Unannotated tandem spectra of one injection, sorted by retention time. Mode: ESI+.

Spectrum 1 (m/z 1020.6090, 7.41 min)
646.2946; 16
540.3015; 16
539.2620; 18
527.3171; 47
526.3083; 100
509.3023; 23
508.3023; 28
504.3032; 30
451.9904; 16
421.2741; 31
342.3061; 48
341.3050; 70
106.0476; 22
88.0355; 15

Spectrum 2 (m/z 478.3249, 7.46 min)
396.1946; 9
360.6589; 9
355.7267; 10
342.0405; 11
341.3062; 100
310.3077; 30
306.3098; 16
271.9859; 12
271.2324; 9
251.1412; 9
241.2110; 9
155.0126; 10
104.1056; 9
103.0535; 12

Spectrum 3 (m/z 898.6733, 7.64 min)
591.7838; 10
585.2784; 10
537.3989; 10
488.3116; 18
467.3300; 25
466.3311; 100
448.3236; 14
424.2831; 10
423.2946; 10
393.2834; 12
306.2860; 9
295.3161; 12
294.3163; 10
142.0232; 13

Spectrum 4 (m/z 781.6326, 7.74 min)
779.3964; 13
778.5367; 12
771.2709; 9
538.3972; 10
482.3787; 12
481.3680; 18
477.2382; 11
423.3614; 11
325.2626; 14
324.2577; 28
323.2554; 77
322.2428; 19
321.2738; 10
321.2383; 100

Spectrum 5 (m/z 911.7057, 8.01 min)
798.9010; 12
766.1500; 13
694.1833; 11
560.3500; 10
532.3116; 10
508.3684; 12
501.2697; 11
482.3541; 13
469.3516; 12
468.3497; 42
467.3488; 100
377.1597; 11
326.2216; 11
125.0936; 11

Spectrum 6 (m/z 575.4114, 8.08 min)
575.4118; 100
573.2925; 14
571.1104; 15
440.2711; 14
319.3179; 14
277.0479; 14
257.1621; 19
231.1665; 16
229.1660; 14
186.0745; 15
164.0092; 26
136.0765; 18
120.9856; 16
119.0865; 15

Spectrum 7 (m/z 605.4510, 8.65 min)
603.4352; 17
537.3951; 5
447.2174; 11
363.1711; 7
327.2323; 5
326.2153; 26
325.2562; 7
325.2099; 100
321.2649; 5
316.9682; 5
269.8990; 5
261.0635; 5
191.1446; 5
189.1108; 6

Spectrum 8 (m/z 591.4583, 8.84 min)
591.4581; 100
589.5041; 8
540.6919; 9
508.0175; 8
367.3265; 7
321.2371; 14
293.3043; 7
293.2091; 10
230.9373; 9
210.1542; 8
184.0744; 10
176.1296; 8
176.0584; 7
120.9672; 8

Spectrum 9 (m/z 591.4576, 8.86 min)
591.4587; 100
549.3977; 11
405.9760; 10
367.3186; 13
322.2398; 21
321.2380; 27
306.0287; 12
285.0494; 10
262.8067; 11
221.1438; 11
157.0844; 13
144.0822; 15
138.9836; 10
120.9683; 11

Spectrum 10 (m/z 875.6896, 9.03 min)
537.3953; 5
537.0242; 4
490.3601; 5
468.3537; 32
468.2490; 5
467.3487; 81
451.3394; 10
450.3424; 28
449.3387; 100
401.1370; 3
345.9687; 3
196.9932; 3
151.0853; 3
140.0617; 3

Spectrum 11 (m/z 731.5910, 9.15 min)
468.3546; 17
467.3500; 83
467.2887; 15
465.3304; 30
450.3454; 30
449.3372; 65
448.3295; 20
447.3211; 31
383.2184; 18
306.2737; 38
306.2461; 16
305.2425; 100
184.0715; 29
157.8041; 15

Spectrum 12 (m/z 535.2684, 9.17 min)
535.2678; 100
509.2859; 8
508.2759; 4
508.2419; 4
507.2733; 12
506.2217; 8
464.2744; 4
447.2217; 6
436.2651; 6
435.2501; 6
433.2036; 4
397.3810; 4
282.2755; 8
89.0060; 4

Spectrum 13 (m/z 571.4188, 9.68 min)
571.4169; 100
569.3794; 12
523.8570; 10
453.3568; 13
399.2320; 10
373.8437; 11
369.2648; 11
301.1352; 12
230.9858; 10
228.0826; 12
197.1298; 10
150.9582; 10
95.0816; 10
93.0726; 13

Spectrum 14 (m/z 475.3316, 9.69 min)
473.3556; 11
473.3141; 13
472.3318; 20
303.2916; 11
296.7668; 13
260.1820; 10
259.1895; 17
258.1855; 100
244.1646; 16
242.1509; 15
216.1268; 17
211.0429; 11
204.0015; 11
125.0915; 12

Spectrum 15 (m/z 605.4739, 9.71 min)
605.4763; 100
603.4223; 17
483.3589; 11
467.0874; 11
459.2585; 13
356.9502; 13
321.2390; 17
309.1281; 12
307.2231; 21
295.2821; 12
288.9796; 13
287.1644; 12
212.0951; 11
119.0824; 11

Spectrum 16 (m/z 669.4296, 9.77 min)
669.4288; 100
667.4678; 19
667.4030; 23
666.4496; 16
656.6503; 14
592.3893; 13
261.2014; 14
261.1688; 22
229.1412; 14
206.1421; 20
203.1275; 33
201.1241; 13
104.1037; 13
87.0443; 22

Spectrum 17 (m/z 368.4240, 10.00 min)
368.4218; 100
350.3186; 8
325.3282; 9
324.3221; 31
309.1839; 7
266.1916; 7
251.1192; 11
213.1182; 11
184.8862; 7
184.1821; 11
183.1900; 8
156.1355; 11
154.1275; 11
86.0990; 13

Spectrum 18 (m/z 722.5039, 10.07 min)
687.4601; 4
686.4403; 14
685.4368; 100
664.4622; 3
663.4511; 6
609.3973; 3
608.3894; 8
607.3913; 16
552.3267; 7
551.3279; 11
495.2617; 12
385.1861; 3
291.2146; 3
200.1219; 4

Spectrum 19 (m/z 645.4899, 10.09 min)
645.4940; 100
624.4393; 13
607.3214; 13
584.2796; 12
404.2283; 14
375.0977; 18
310.1989; 13
310.1534; 15
305.1362; 14
285.1405; 13
235.0885; 14
181.1217; 13
176.0691; 17
148.9354; 12

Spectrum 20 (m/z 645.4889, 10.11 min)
645.4891; 100
642.4678; 15
625.4427; 14
464.9722; 14
310.9274; 17
251.1730; 14
234.1171; 14
216.1414; 15
178.1271; 18
176.0663; 13
157.1009; 13
143.0866; 14
140.9569; 16
116.9639; 14

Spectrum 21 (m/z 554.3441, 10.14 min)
554.3426; 88
453.2888; 23
410.3231; 18
409.3233; 28
356.2818; 20
355.2758; 71
317.0988; 42
311.2560; 34
310.2547; 100
271.0943; 18
172.0775; 55
156.0836; 40
154.0682; 40
144.0815; 20

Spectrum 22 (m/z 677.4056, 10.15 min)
664.4559; 20
663.4541; 40
607.3898; 84
552.3521; 27
551.3271; 100
505.3576; 17
502.6823; 16
496.2770; 32
495.2597; 51
284.8384; 21
240.9923; 15
203.1251; 16
184.8946; 25
181.0908; 15

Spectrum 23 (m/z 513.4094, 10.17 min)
513.4085; 100
469.3604; 10
452.1630; 11
413.3629; 11
305.2162; 9
279.2229; 9
274.2790; 9
240.2302; 9
214.1467; 9
170.9758; 11
149.0273; 11
146.9091; 9
123.1138; 9
88.0765; 11

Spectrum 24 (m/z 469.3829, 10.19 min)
469.3829; 100
436.3387; 11
341.3541; 10
341.3027; 10
318.7998; 12
272.1204; 9
271.7467; 13
270.9739; 11
214.0914; 9
209.0834; 11
197.1573; 12
184.0249; 11
133.1063; 9
132.0991; 11

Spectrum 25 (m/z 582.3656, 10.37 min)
582.3633; 22
580.4827; 11
580.3626; 100
540.9372; 11
537.3583; 9
536.3682; 12
479.3082; 12
420.1813; 9
381.2941; 23
371.1656; 13
284.8182; 13
227.1678; 10
145.0863; 10
135.0838; 10

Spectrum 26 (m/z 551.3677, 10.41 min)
551.3690; 86
426.8039; 46
409.3242; 84
403.3491; 42
386.2124; 49
355.2757; 100
317.2261; 46
317.1037; 87
311.2568; 52
244.0009; 45
183.2143; 46
156.0844; 62
118.0348; 51
111.1117; 44

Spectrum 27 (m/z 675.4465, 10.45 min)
675.4446; 100
673.4803; 66
644.8998; 32
434.3769; 32
392.9370; 31
305.1946; 29
208.9023; 29
206.1395; 31
204.1516; 28
157.1211; 46
102.1032; 33
101.0931; 30
99.0769; 28
78.0355; 37

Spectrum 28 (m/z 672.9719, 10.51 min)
669.5230; 75
662.3362; 77
627.5417; 80
513.3629; 75
357.2902; 79
309.2084; 80
274.2758; 81
244.1778; 83
235.1521; 94
230.9915; 84
222.9745; 78
206.1361; 89
177.1175; 100
157.1252; 100

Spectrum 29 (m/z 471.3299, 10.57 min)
471.3261; 100
469.3856; 23
431.1889; 11
425.2777; 11
421.4860; 14
346.9969; 10
275.1524; 11
270.2220; 10
226.2099; 11
202.9040; 11
188.9848; 11
184.8832; 17
174.1539; 13
109.0989; 11

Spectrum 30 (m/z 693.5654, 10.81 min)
693.5634; 100
691.5154; 15
691.4581; 16
689.4324; 17
582.3597; 15
519.3947; 15
401.1850; 14
371.2350; 13
356.7670; 14
355.2855; 15
343.2234; 14
190.9002; 37
157.1260; 20
87.0462; 13

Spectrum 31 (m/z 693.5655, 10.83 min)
693.5598; 100
690.9611; 18
581.4186; 18
463.2675; 16
365.1352; 17
338.2726; 17
307.8433; 16
270.2448; 17
266.8992; 16
239.2486; 16
208.9139; 15
175.0548; 16
158.1215; 16
145.0789; 17

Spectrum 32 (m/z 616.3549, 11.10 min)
616.3557; 100
573.3591; 16
570.3121; 18
440.2373; 14
415.3125; 16
402.3745; 16
379.2929; 14
357.0320; 14
353.0820; 13
264.2066; 15
254.9194; 16
163.0837; 14
152.1077; 18
87.0458; 17

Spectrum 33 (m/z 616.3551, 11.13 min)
616.3564; 100
596.5520; 10
572.3802; 8
571.3705; 20
570.3685; 28
569.6537; 8
568.3528; 8
439.2254; 9
343.2189; 8
309.0966; 8
284.8051; 7
268.0012; 8
233.1173; 10
135.1183; 9

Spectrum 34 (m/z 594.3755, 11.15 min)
594.3771; 100
591.4557; 20
548.3856; 25
462.3516; 26
436.3329; 20
435.3458; 40
337.2774; 26
336.2746; 81
331.1107; 50
206.9453; 19
173.0898; 23
172.0786; 81
142.0426; 20
90.9771; 21

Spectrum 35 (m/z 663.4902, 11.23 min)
663.4898; 100
661.5059; 16
646.4933; 15
577.4602; 16
576.4517; 26
526.2162; 12
463.2506; 13
437.1892; 12
421.2723; 12
398.2553; 14
387.2447; 12
315.2114; 16
188.0597; 14
185.0540; 13

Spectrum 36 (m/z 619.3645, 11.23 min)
619.3652; 100
617.4726; 11
617.3892; 32
616.4670; 13
616.3572; 26
595.3976; 11
570.3677; 22
545.4496; 13
514.3683; 11
383.2883; 12
267.1462; 13
246.9723; 13
181.9600; 14
117.0843; 12

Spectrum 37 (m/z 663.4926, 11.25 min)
663.4903; 100
661.4448; 13
646.4933; 17
594.5013; 13
576.4542; 26
422.2665; 12
415.3022; 15
403.2518; 12
345.2703; 12
288.0415; 13
237.1138; 13
189.0972; 13
184.8866; 14
96.9262; 12

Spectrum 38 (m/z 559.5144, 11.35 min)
559.5157; 100
557.4396; 15
457.2796; 11
441.9929; 11
431.0410; 12
353.1753; 11
323.1455; 11
226.9514; 12
207.1025; 11
178.0425; 11
158.9653; 12
95.0817; 11
87.0481; 14
80.9429; 12

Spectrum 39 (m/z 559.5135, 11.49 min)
559.5129; 100
557.4121; 15
536.3619; 15
529.1336; 14
517.2528; 14
483.6517; 14
400.7542; 13
329.1724; 14
324.9627; 13
271.1246; 14
269.1349; 13
232.9777; 14
148.9813; 13
90.9806; 16

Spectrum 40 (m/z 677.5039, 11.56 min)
677.5067; 100
675.4416; 21
674.6028; 14
635.0193; 14
623.4176; 15
590.4734; 27
507.2911; 14
471.3785; 16
471.3446; 21
411.0963; 14
409.2645; 14
399.3122; 15
348.3136; 17
213.0145; 15

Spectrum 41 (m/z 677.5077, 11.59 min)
677.5060; 100
675.9529; 14
665.1245; 18
559.4958; 14
471.3463; 32
436.2988; 14
405.9574; 14
317.1633; 14
294.8868; 13
275.0839; 16
246.9948; 17
243.9357; 14
226.9675; 16
130.0377; 14

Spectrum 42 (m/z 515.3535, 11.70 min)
515.3530; 100
469.4050; 16
469.3159; 16
408.8362; 14
408.7962; 15
283.2706; 14
253.1010; 22
233.1168; 13
213.0105; 14
210.0500; 14
175.0439; 15
166.9524; 14
146.9450; 14
113.0624; 14

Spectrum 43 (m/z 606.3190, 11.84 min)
606.3255; 100
604.4096; 10
603.4109; 18
562.3196; 7
561.3329; 17
560.3301; 22
421.4020; 8
385.2303; 7
353.2392; 8
338.9362; 9
295.0546; 10
271.1127; 7
256.9533; 8
174.0182; 8

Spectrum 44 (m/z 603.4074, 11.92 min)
603.4083; 79
601.4622; 23
600.2104; 19
561.3419; 46
560.3351; 100
488.2648; 17
487.5473; 17
464.0648; 19
442.2899; 20
433.1280; 19
319.1488; 19
312.9292; 22
203.0801; 18
107.9684; 17

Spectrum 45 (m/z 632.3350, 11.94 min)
632.3321; 100
586.4819; 9
586.3396; 31
576.4971; 9
449.3192; 13
438.7801; 10
418.9596; 10
376.2649; 12
375.1976; 9
256.9109; 9
217.0805; 10
204.1689; 11
177.8990; 9
158.9826; 9

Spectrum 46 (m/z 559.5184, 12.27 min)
559.5171; 100
536.8580; 51
471.2948; 47
448.4644; 53
421.1150; 49
371.0967; 54
317.9278; 56
287.1547; 56
244.0757; 53
239.0951; 75
226.9601; 97
218.9855; 49
111.0406; 53
90.9712; 52

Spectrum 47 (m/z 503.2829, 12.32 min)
503.2839; 100
470.3253; 12
457.2758; 24
385.2337; 12
351.1241; 11
341.1939; 10
297.2402; 10
207.1056; 11
189.0125; 11
184.8857; 15
151.0758; 11
134.0211; 11
132.0036; 13
123.0856; 16

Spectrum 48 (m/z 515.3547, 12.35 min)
515.3520; 100
513.5056; 10
513.4175; 22
470.3654; 11
470.3206; 9
404.4606; 9
351.1685; 9
337.9043; 10
326.8080; 11
259.9279; 9
243.9332; 9
227.9568; 9
137.0550; 10
109.0369; 11

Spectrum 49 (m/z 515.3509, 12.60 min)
515.3528; 100
513.3553; 13
470.5253; 12
469.4006; 12
469.3154; 12
435.6904; 12
426.7896; 12
403.2523; 12
354.2430; 13
307.2290; 12
184.9832; 12
177.0678; 13
158.9676; 16
150.9747; 13

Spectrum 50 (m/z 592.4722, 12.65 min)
592.4716; 100
590.4590; 20
590.3586; 15
578.4880; 13
577.4402; 12
576.4389; 44
549.4204; 12
548.4039; 15
414.2765; 12
309.2850; 12
251.0056; 13
217.1431; 21
197.1125; 14
173.0562; 13

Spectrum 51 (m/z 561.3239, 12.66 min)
561.3223; 100
559.5124; 36
559.4592; 13
559.3802; 67
558.5175; 11
554.5999; 14
541.4400; 11
515.3130; 17
437.3646; 10
336.9791; 11
269.0041; 12
140.9566; 12
106.9644; 10
92.0892; 10

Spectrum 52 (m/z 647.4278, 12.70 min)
647.4346; 100
645.4731; 30
585.7330; 22
482.9761; 15
429.3101; 16
261.1662; 16
258.1526; 20
255.1654; 15
233.1721; 15
231.1949; 15
175.1331; 21
157.1208; 17
140.0807; 22
87.0463; 20

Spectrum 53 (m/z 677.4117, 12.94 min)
677.4095; 100
632.4088; 12
612.4568; 12
509.3230; 12
416.1574; 12
341.1935; 13
310.1711; 12
270.9026; 14
261.1953; 14
226.9493; 19
176.0692; 13
135.0193; 13
122.0862; 17
81.0710; 15

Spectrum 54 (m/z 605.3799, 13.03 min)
603.4107; 48
603.3483; 10
603.2352; 13
538.3973; 36
537.3923; 100
485.2342; 10
403.1961; 10
305.2321; 11
275.1713; 10
242.2818; 14
241.8500; 13
163.0329; 14
162.9948; 10
143.0219; 11

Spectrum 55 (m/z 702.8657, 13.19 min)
637.0359; 11
362.9243; 29
348.9853; 8
294.9404; 13
292.9034; 9
227.9525; 20
226.9534; 100
224.9416; 8
203.1311; 8
160.1129; 8
158.9626; 23
157.1196; 8
106.9505; 9
90.9789; 8

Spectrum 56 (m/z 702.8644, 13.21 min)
538.7250; 7
498.9085; 7
430.9182; 14
362.9229; 20
319.2087; 7
297.1607; 8
294.9408; 8
293.9041; 7
232.8961; 7
227.9606; 11
226.9507; 100
160.9626; 7
158.9643; 10
150.0851; 7

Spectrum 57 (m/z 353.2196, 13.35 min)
313.9282; 11
296.1507; 16
231.1388; 11
230.1409; 100
208.8711; 11
199.9503; 11
192.1159; 12
189.1162; 14
173.0644; 10
166.0526; 11
150.9777; 11
148.0876; 23
124.0887; 11
116.9747; 10

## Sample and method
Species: Mus musculus
Mass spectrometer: maXis
Preparation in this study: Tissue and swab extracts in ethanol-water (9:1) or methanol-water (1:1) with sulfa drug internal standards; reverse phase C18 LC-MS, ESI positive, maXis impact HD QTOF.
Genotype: specific pathogen free
Extract: methanol-water (1:1)
Sex: female
Health: healthy
Method: extraction methanol-water (1:1); C18 positive ESI
Data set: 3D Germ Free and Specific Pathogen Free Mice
